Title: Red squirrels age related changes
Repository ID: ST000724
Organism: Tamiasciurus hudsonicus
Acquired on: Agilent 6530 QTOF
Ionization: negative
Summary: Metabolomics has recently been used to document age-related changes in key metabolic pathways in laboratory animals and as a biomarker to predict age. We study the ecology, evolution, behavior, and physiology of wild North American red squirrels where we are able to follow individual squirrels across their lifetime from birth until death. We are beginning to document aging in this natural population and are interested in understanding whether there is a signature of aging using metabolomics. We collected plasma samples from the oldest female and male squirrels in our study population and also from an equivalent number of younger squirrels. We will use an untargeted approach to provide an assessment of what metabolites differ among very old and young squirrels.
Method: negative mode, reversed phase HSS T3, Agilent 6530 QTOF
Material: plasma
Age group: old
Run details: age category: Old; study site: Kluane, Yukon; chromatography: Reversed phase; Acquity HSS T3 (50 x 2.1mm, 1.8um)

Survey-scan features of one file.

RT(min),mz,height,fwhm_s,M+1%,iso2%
22.25,117.928,1.7e3,7,-,-
22.26,385.237,7.8e3,3,-,-
22.26,319.264,6.9e3,3,24,-
22.26,502.294,5.8e3,4,37,-
22.26,399.232,5.5e3,3,25,-
22.26,416.143,2.8e3,3,-,-
22.26,433.219,2.4e3,3,-,-
22.26,421.216,1.9e3,2,-,-
22.26,119.908,1.8e3,5,-,-
22.26,132.942,1.7e3,6,-,-
22.26,512.334,1.4e3,2,-,-
22.27,397.172,4.2e3,3,-,-
22.27,285.208,2.9e3,3,-,-
22.27,355.203,2.3e3,3,-,-
22.27,343.250,1.8e3,4,-,-
22.27,695.416,1.8e3,3,40,-
22.27,651.388,1.7e3,4,-,-
22.28,577.374,8.8e3,3,-,-
22.28,339.256,8.4e3,3,23,-
22.28,376.156,8.2e3,3,-,-
22.28,614.347,7.2e3,3,37,10
22.28,598.293,5.7e3,2,-,-
22.28,676.307,4.8e3,3,-,-
22.28,426.172,4.3e3,4,-,-
22.28,860.576,4.0e3,2,-,-
22.28,366.238,3.3e3,3,-,-
22.28,806.503,2.7e3,9,-,-
22.28,670.292,2.1e3,3,47,-
22.28,617.475,2.0e3,2,-,-
22.28,739.440,1.4e3,3,-,-
22.29,626.278,7.7e3,6,50,13
22.29,487.293,6.2e3,3,27,-
22.29,629.518,4.6e3,4,41,-
22.29,445.178,4.4e3,3,-,-
22.29,643.533,2.9e3,3,48,-
22.29,904.606,1.8e3,2,-,-
22.30,697.421,5.4e3,3,37,-
22.30,255.225,1.4e3,3,-,-
22.30,343.082,2.6e3,3,-,-
22.31,534.308,1.4e3,6,-,-
